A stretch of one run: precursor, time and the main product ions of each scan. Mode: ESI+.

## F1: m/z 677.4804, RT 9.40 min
675.4539(0.010)
677.4800(1.000)

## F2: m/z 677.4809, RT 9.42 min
677.1875(0.006)
677.4805(1.000)

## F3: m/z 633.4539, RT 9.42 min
633.4550(1.000)

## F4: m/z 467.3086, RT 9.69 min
377.2125(0.078)
467.3094(1.000)

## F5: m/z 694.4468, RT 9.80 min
133.0874(0.105)
144.0769(0.081)
177.1085(0.091)
188.1063(0.050)
377.2262(0.062)
691.4926(0.392)
692.4988(0.339)
694.4456(1.000)

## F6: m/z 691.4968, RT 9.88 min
691.4960(1.000)

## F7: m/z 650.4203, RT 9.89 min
647.4711(1.000)
648.4732(0.823)
650.4183(0.326)

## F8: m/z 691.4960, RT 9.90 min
691.4952(1.000)

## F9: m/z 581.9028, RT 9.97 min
133.0863(0.391)
144.0771(0.209)
177.1133(0.201)
188.1047(0.140)
221.1331(0.128)
283.2625(1.000)
284.2664(0.397)
377.2118(0.155)
441.3118(0.170)

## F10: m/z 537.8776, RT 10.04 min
133.0875(1.000)
144.0777(0.565)
177.1111(0.533)
283.2634(0.299)

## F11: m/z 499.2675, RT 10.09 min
142.9392(0.145)
419.3103(0.026)
496.8370(0.042)
497.3321(0.028)
497.5233(0.026)
499.2674(1.000)

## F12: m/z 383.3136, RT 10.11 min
214.2534(0.031)
368.3856(0.018)
383.3133(1.000)

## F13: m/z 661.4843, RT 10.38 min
661.4847(1.000)

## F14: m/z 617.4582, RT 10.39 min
617.4581(1.000)

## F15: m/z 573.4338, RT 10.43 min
573.4338(1.000)

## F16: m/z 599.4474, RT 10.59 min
135.0422(0.048)
599.4474(1.000)

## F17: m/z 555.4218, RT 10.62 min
555.4208(1.000)

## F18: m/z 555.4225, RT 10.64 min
553.3687(0.137)
553.8653(0.079)
555.4240(1.000)

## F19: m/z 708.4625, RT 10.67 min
133.0857(0.061)
144.0773(0.119)
177.1123(0.057)
210.1161(0.089)
377.2128(0.116)
708.4604(1.000)

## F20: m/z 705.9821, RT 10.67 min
133.0872(0.507)
144.0792(0.483)
166.0934(0.622)
177.1134(1.000)
188.0982(0.791)
210.1222(0.378)
221.1418(0.406)
331.1687(0.443)
377.2176(0.399)
385.3734(0.355)
421.2372(0.497)
515.3625(0.399)

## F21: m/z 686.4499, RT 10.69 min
133.0884(0.079)
144.0765(0.074)
166.0933(0.053)
177.1125(0.053)
188.1013(0.045)
333.1902(0.071)
421.2445(0.042)
686.4507(1.000)

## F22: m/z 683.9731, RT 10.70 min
124.0843(0.337)
133.0846(0.364)
144.0776(1.000)
166.0905(0.384)
177.1113(0.422)
188.1028(0.689)
331.1747(0.279)
333.1951(0.451)
419.2294(0.257)

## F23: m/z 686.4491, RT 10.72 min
144.0776(0.136)
166.0893(0.056)
177.1105(0.100)
188.1051(0.096)
333.1796(0.057)
686.4484(1.000)

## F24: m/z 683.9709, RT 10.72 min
144.0773(1.000)
166.0893(0.522)
177.1143(0.991)
188.1041(0.622)

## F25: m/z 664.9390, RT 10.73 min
133.0858(0.087)
166.0888(0.051)
177.1111(0.083)
188.1028(0.084)
283.2643(0.048)
333.1924(0.052)
421.2444(0.050)
664.9391(1.000)

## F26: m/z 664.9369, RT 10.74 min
133.0886(0.051)
144.0796(0.071)
177.1156(0.053)
657.3824(0.055)
664.9354(1.000)

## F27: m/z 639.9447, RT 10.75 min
133.0847(0.917)
144.0727(0.374)
166.0895(0.448)
177.1127(0.417)
178.1161(0.344)
188.1048(0.789)
210.1156(0.384)
283.2644(1.000)

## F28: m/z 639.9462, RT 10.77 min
133.0851(1.000)
144.0760(0.350)
166.0888(0.196)
177.1131(0.743)
221.1365(0.255)
265.1652(0.204)
283.2646(0.338)
331.1731(0.199)
377.2151(0.396)
421.2380(0.248)
485.3397(0.190)
557.4008(0.269)
613.3441(0.214)

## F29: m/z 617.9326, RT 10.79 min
102.0694(0.280)
133.0869(0.882)
144.0779(0.393)
166.0873(0.388)
175.0992(0.199)
177.1130(0.527)
178.1175(0.174)
188.1042(0.173)
210.1150(0.246)
221.1396(0.185)
421.2350(0.257)
443.3079(0.174)
615.4490(1.000)

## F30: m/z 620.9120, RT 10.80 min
133.0850(0.039)
144.0783(0.068)
166.0930(0.063)
177.1139(0.063)
178.1187(0.046)
188.1013(0.048)
421.2372(0.051)
620.9113(1.000)

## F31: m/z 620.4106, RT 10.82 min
133.0887(0.058)
144.0783(0.122)
166.0882(0.054)
177.1157(0.056)
333.1887(0.066)
377.2145(0.052)
620.4083(1.000)

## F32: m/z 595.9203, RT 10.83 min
133.0875(1.000)
144.0756(0.321)
166.0900(0.298)
177.1122(0.875)
188.1077(0.251)
221.1371(0.381)
289.1654(0.323)
377.2147(0.260)
421.2437(0.605)

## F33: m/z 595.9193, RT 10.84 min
133.0849(0.772)
144.0783(0.293)
166.0903(1.000)
177.1132(0.894)
188.1076(0.273)
221.1384(0.273)
232.1234(0.273)
377.2155(0.296)
421.2352(0.364)

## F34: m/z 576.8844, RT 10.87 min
144.0769(0.078)
177.1126(0.072)
333.1975(0.096)
375.2025(0.087)
537.3067(0.065)
576.8846(1.000)

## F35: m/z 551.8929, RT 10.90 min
102.0681(0.469)
133.0877(0.756)
166.0884(1.000)
177.1124(0.922)
333.1911(0.498)
377.2193(0.587)
421.2457(0.568)

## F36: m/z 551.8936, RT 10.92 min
133.0864(0.777)
144.0748(0.486)
166.0908(0.712)
177.1134(1.000)
188.1043(0.622)
221.1393(0.568)
421.2408(0.403)

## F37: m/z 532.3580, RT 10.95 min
133.0914(0.040)
144.0779(0.039)
166.0893(0.036)
177.1111(0.080)
188.1035(0.038)
333.1837(0.034)
421.2364(0.035)
525.3007(0.068)
532.3568(1.000)

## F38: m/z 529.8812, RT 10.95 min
133.0888(0.597)
166.0913(0.668)
177.1130(0.498)
188.1062(0.473)
289.1630(0.403)
377.2180(0.477)
525.2887(1.000)
527.3793(0.537)

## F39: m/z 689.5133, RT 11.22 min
687.5002(0.256)
689.5156(1.000)

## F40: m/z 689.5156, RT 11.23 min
687.4995(0.099)
689.5167(1.000)

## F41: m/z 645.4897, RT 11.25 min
644.4617(0.011)
645.4897(1.000)

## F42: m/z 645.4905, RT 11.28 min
643.4722(0.244)
645.4902(1.000)

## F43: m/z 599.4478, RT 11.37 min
599.4467(1.000)

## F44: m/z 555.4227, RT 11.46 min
555.4218(1.000)

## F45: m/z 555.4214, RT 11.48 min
250.2513(0.044)
280.2714(0.046)
555.4218(1.000)

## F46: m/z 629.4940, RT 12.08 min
627.4755(0.043)
629.4948(1.000)

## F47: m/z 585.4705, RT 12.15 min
583.4608(0.039)
585.4695(1.000)

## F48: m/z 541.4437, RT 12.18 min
539.4267(0.109)
541.4436(1.000)

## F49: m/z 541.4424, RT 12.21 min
539.4271(0.285)
541.4430(1.000)

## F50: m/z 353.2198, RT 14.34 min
124.0883(0.109)
148.0877(0.704)
149.0923(0.083)
189.1134(0.051)
230.1412(1.000)
231.1428(0.166)
232.1520(0.055)
254.1408(0.062)

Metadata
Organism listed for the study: Homo sapiens
Instrument: maXis
Preparation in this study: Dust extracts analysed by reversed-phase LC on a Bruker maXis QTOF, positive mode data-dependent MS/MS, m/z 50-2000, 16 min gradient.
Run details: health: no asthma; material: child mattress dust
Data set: Mattress Dust
